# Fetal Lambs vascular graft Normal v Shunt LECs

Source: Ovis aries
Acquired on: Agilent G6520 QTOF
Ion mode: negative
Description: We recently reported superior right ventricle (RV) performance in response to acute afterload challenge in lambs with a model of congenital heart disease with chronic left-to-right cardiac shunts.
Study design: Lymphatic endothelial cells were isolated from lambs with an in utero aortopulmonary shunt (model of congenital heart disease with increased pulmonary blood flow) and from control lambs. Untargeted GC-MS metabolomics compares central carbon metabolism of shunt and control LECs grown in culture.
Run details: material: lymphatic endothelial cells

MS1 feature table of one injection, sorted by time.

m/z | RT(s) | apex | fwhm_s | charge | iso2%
295.227 | 1835 | 9.1e2 | 30 | - | -
305.217 | 1836 | 1.5e3 | 28 | 1 | -
121.035 | 1836 | 1.4e3 | 34 | - | -
422.847 | 1836 | 8.9e2 | 17 | - | -
222.031 | 1836 | 8.2e2 | 9 | - | -
484.943 | 1836 | 7.7e2 | 15 | - | -
323.003 | 1837 | 9.2e2 | 9 | - | -
269.251 | 1837 | 8.2e2 | 6 | - | -
194.935 | 1838 | 1.4e3 | 20 | - | -
867.006 | 1838 | 8.4e2 | 58 | - | -
398.856 | 1839 | 8.8e2 | 17 | - | -
181.005 | 1839 | 8.4e2 | 18 | - | -
285.040 | 1839 | 7.8e2 | 22 | - | -
361.005 | 1840 | 8.8e2 | 10 | - | -
209.005 | 1840 | 8.0e2 | 17 | - | -
196.877 | 1841 | 1.4e3 | 11 | - | -
984.996 | 1842 | 1.1e3 | 104 | - | -
161.001 | 1842 | 9.4e2 | 15 | - | -
424.848 | 1843 | 9.1e2 | 9 | - | -
156.950 | 1843 | 8.7e2 | 45 | - | -
330.983 | 1843 | 8.6e2 | 8 | - | -
412.835 | 1844 | 1.4e3 | 10 | - | -
438.863 | 1844 | 1.2e3 | 7 | - | -
544.966 | 1844 | 8.1e2 | 18 | - | -
807.982 | 1845 | 1.1e3 | 13 | - | -
177.040 | 1845 | 1.1e3 | 46 | - | -
285.098 | 1845 | 9.4e2 | 10 | - | -
98.951 | 1845 | 8.8e2 | 16 | - | -
280.235 | 1846 | 1.3e3 | 73 | - | -
1176.235 | 1846 | 1.0e3 | 255 | - | -
186.968 | 1846 | 8.8e2 | 14 | - | -
233.047 | 1848 | 1.5e3 | 12 | - | -
138.019 | 1849 | 7.7e2 | 32 | - | -
280.987 | 1850 | 1.1e3 | 6 | - | -
249.974 | 1850 | 9.5e2 | 21 | - | -
156.946 | 1850 | 8.2e2 | 10 | - | -
220.928 | 1850 | 7.8e2 | 18 | - | -
216.926 | 1851 | 1.4e3 | 37 | - | -
202.028 | 1851 | 9.2e2 | 11 | - | -
234.922 | 1852 | 8.4e2 | 24 | - | -
235.183 | 1853 | 1.1e3 | 14 | - | -
319.227 | 1853 | 8.9e2 | 10 | - | -
470.889 | 1853 | 8.2e2 | 30 | - | -
235.180 | 1854 | 1.1e3 | 41 | - | -
182.964 | 1854 | 9.7e2 | 108 | - | -
410.852 | 1855 | 1.5e3 | 17 | - | -
342.959 | 1855 | 1.1e3 | 65 | - | -
468.893 | 1855 | 8.2e2 | 16 | - | -
174.955 | 1855 | 8.1e2 | 16 | - | -
192.885 | 1856 | 1.3e3 | 9 | - | -
339.200 | 1856 | 1.1e3 | 77 | - | -
297.244 | 1856 | 8.5e2 | 68 | - | -
165.008 | 1856 | 8.4e2 | 7 | - | -
194.933 | 1857 | 1.3e3 | 10 | - | -
414.834 | 1857 | 1.0e3 | 13 | - | -
440.851 | 1857 | 9.6e2 | 25 | - | -
855.978 | 1857 | 9.4e2 | 31 | - | -
406.868 | 1857 | 8.8e2 | 24 | - | -
180.998 | 1857 | 8.1e2 | 11 | - | -
249.150 | 1857 | 7.8e2 | 11 | - | -
304.987 | 1858 | 1.3e3 | 4 | - | -
807.991 | 1858 | 1.2e3 | 189 | - | -
220.923 | 1859 | 9.2e2 | 9 | - | -
187.009 | 1859 | 8.4e2 | 23 | - | -
266.148 | 1859 | 8.2e2 | 4 | - | -
230.983 | 1859 | 7.8e2 | 8 | - | -
222.026 | 1860 | 8.6e2 | 9 | - | -
210.932 | 1862 | 7.7e2 | 8 | - | -
292.890 | 1863 | 1.4e3 | 24 | - | -
208.072 | 1863 | 8.9e2 | 7 | - | -
252.900 | 1863 | 8.6e2 | 7 | - | -
241.971 | 1863 | 7.7e2 | 37 | - | -
234.921 | 1864 | 7.8e2 | 11 | - | -
264.928 | 1864 | 7.7e2 | 29 | - | -
295.231 | 1865 | 8.4e2 | 7 | - | -
223.023 | 1865 | 8.4e2 | 32 | - | -
135.971 | 1866 | 1.1e3 | 31 | - | -
352.849 | 1866 | 1.1e3 | 9 | - | -
780.028 | 1866 | 1.1e3 | 36 | - | -
165.005 | 1866 | 8.7e2 | 6 | - | -
304.986 | 1867 | 1.2e3 | 6 | - | -
424.838 | 1867 | 9.2e2 | 52 | - | -
161.003 | 1868 | 9.3e2 | 16 | - | -
269.249 | 1868 | 9.2e2 | 11 | - | -
855.984 | 1868 | 9.0e2 | 15 | - | -
266.151 | 1869 | 1.0e3 | 40 | - | -
434.879 | 1869 | 9.4e2 | 22 | - | -
185.151 | 1869 | 7.6e2 | 20 | - | -
305.214 | 1870 | 1.2e3 | 8 | - | -
285.101 | 1870 | 9.2e2 | 8 | - | -
351.229 | 1870 | 8.0e2 | 43 | - | -
350.845 | 1870 | 7.6e2 | 35 | - | -
220.928 | 1871 | 7.7e2 | 20 | - | -
883.002 | 1872 | 9.3e2 | 9 | - | -
230.984 | 1872 | 9.0e2 | 24 | - | -
470.894 | 1872 | 7.8e2 | 11 | - | -
363.008 | 1872 | 7.6e2 | 38 | - | -
249.152 | 1873 | 1.2e3 | 14 | - | -
1008.025 | 1873 | 9.5e2 | 31 | - | -
249.975 | 1873 | 7.8e2 | 15 | - | -
218.925 | 1874 | 1.2e3 | 41 | - | -
177.044 | 1875 | 9.7e2 | 10 | - | -
406.862 | 1875 | 9.5e2 | 25 | - | -
474.845 | 1876 | 1.4e3 | 22 | - | -
173.956 | 1876 | 1.0e3 | 49 | - | -
243.968 | 1877 | 1.3e3 | 77 | - | -
486.934 | 1877 | 8.5e2 | 12 | - | -
422.847 | 1877 | 8.4e2 | 27 | - | -
277.199 | 1877 | 7.8e2 | 9 | - | -
258.918 | 1879 | 1.3e3 | 30 | - | -
234.922 | 1879 | 7.8e2 | 19 | - | -
414.831 | 1879 | 7.7e2 | 4 | - | -
1006.019 | 1879 | 7.6e2 | 53 | - | -
194.935 | 1880 | 1.3e3 | 21 | - | -
116.963 | 1880 | 1.2e3 | 4 | - | -
486.941 | 1880 | 8.5e2 | 39 | - | -
496.891 | 1880 | 8.5e2 | 7 | - | -
278.942 | 1881 | 1.6e3 | 27 | - | -
1008.019 | 1881 | 9.8e2 | 11 | - | -
222.027 | 1881 | 9.3e2 | 11 | - | -
196.878 | 1882 | 1.3e3 | 85 | - | -
235.181 | 1882 | 1.1e3 | 27 | - | -
443.255 | 1882 | 1.0e3 | 22 | - | -
220.922 | 1882 | 9.2e2 | 27 | - | -
342.962 | 1882 | 9.0e2 | 33 | - | -
210.932 | 1882 | 8.9e2 | 15 | - | -
319.228 | 1883 | 9.9e2 | 16 | - | -
1032.985 | 1884 | 7.9e2 | 25 | - | -
1042.035 | 1884 | 7.9e2 | 13 | - | -
440.853 | 1885 | 1.0e3 | 38 | - | -
1008.033 | 1885 | 1.0e3 | 5 | - | -
422.840 | 1886 | 1.1e3 | 9 | - | -
295.231 | 1887 | 9.0e2 | 11 | - | -
365.017 | 1887 | 8.3e2 | 28 | - | -
330.981 | 1887 | 7.7e2 | 56 | - | -
855.976 | 1890 | 8.6e2 | 16 | - | -
168.836 | 1890 | 7.7e2 | 35 | - | -
410.855 | 1891 | 1.5e3 | 36 | 1 | -
201.110 | 1891 | 1.2e3 | 17 | - | -
187.006 | 1891 | 9.6e2 | 17 | - | -
278.944 | 1892 | 1.3e3 | 38 | - | -
185.154 | 1892 | 7.8e2 | 28 | - | -
295.225 | 1892 | 7.7e2 | 7 | - | -
116.072 | 1893 | 1.2e3 | 53 | - | -
434.877 | 1893 | 1.0e3 | 14 | - | -
247.056 | 1896 | 1.1e3 | 33 | - | -
256.898 | 1897 | 1.3e3 | 98 | - | -
258.922 | 1897 | 1.1e3 | 6 | - | -
177.044 | 1897 | 9.0e2 | 9 | - | -
474.845 | 1898 | 1.2e3 | 32 | 1 | 55
202.986 | 1898 | 1.1e3 | 9 | - | -
396.219 | 1898 | 9.8e2 | 146 | - | -
855.976 | 1898 | 9.3e2 | 8 | - | -
186.970 | 1898 | 9.2e2 | 11 | - | -
208.935 | 1899 | 1.1e3 | 23 | - | -
305.216 | 1900 | 1.5e3 | 20 | - | -
361.010 | 1900 | 9.0e2 | 22 | - | -
319.230 | 1901 | 1.3e3 | 95 | - | -
408.864 | 1901 | 1.3e3 | 20 | - | -
177.039 | 1901 | 1.1e3 | 14 | - | -
406.866 | 1901 | 9.8e2 | 11 | - | -
269.248 | 1901 | 8.4e2 | 11 | - | -
780.027 | 1902 | 1.1e3 | 153 | - | -
203.017 | 1902 | 8.9e2 | 8 | - | -
182.963 | 1902 | 8.2e2 | 30 | - | -
222.028 | 1903 | 9.6e2 | 29 | - | -
218.928 | 1903 | 8.9e2 | 11 | - | -
438.860 | 1904 | 1.1e3 | 9 | - | -
352.856 | 1904 | 9.6e2 | 9 | - | -
249.975 | 1904 | 9.1e2 | 31 | - | -
181.000 | 1904 | 8.8e2 | 31 | - | -
352.852 | 1905 | 8.9e2 | 21 | - | -
258.917 | 1906 | 1.2e3 | 6 | - | -
285.101 | 1906 | 1.1e3 | 33 | - | -
278.945 | 1907 | 1.3e3 | 14 | - | -
444.946 | 1907 | 8.4e2 | 9 | - | -
241.217 | 1908 | 1.3e3 | 29 | - | -
482.942 | 1908 | 8.0e2 | 60 | - | -
208.070 | 1909 | 1.4e3 | 94 | - | -
194.936 | 1909 | 1.2e3 | 8 | - | -
250.023 | 1909 | 7.6e2 | 11 | - | -
235.181 | 1910 | 1.3e3 | 16 | - | -
1008.027 | 1911 | 1.1e3 | 38 | - | -
171.102 | 1911 | 9.1e2 | 7 | - | -
137.038 | 1911 | 8.4e2 | 18 | - | -
1032.977 | 1911 | 8.2e2 | 10 | - | -
188.939 | 1911 | 8.1e2 | 17 | - | -
304.987 | 1912 | 1.6e3 | 51 | - | -
297.151 | 1912 | 8.7e2 | 51 | - | -
186.970 | 1912 | 8.1e2 | 10 | - | -
438.855 | 1913 | 1.5e3 | 120 | - | -
984.995 | 1913 | 1.3e3 | 81 | - | -
424.841 | 1913 | 8.8e2 | 13 | - | -
165.001 | 1915 | 9.0e2 | 6 | - | -
187.006 | 1915 | 8.8e2 | 10 | - | -
432.904 | 1915 | 7.7e2 | 11 | - | -
706.994 | 1916 | 1.4e3 | 72 | - | -
202.986 | 1916 | 1.2e3 | 11 | - | -
867.005 | 1916 | 1.0e3 | 46 | - | -
256.900 | 1917 | 1.1e3 | 22 | - | -
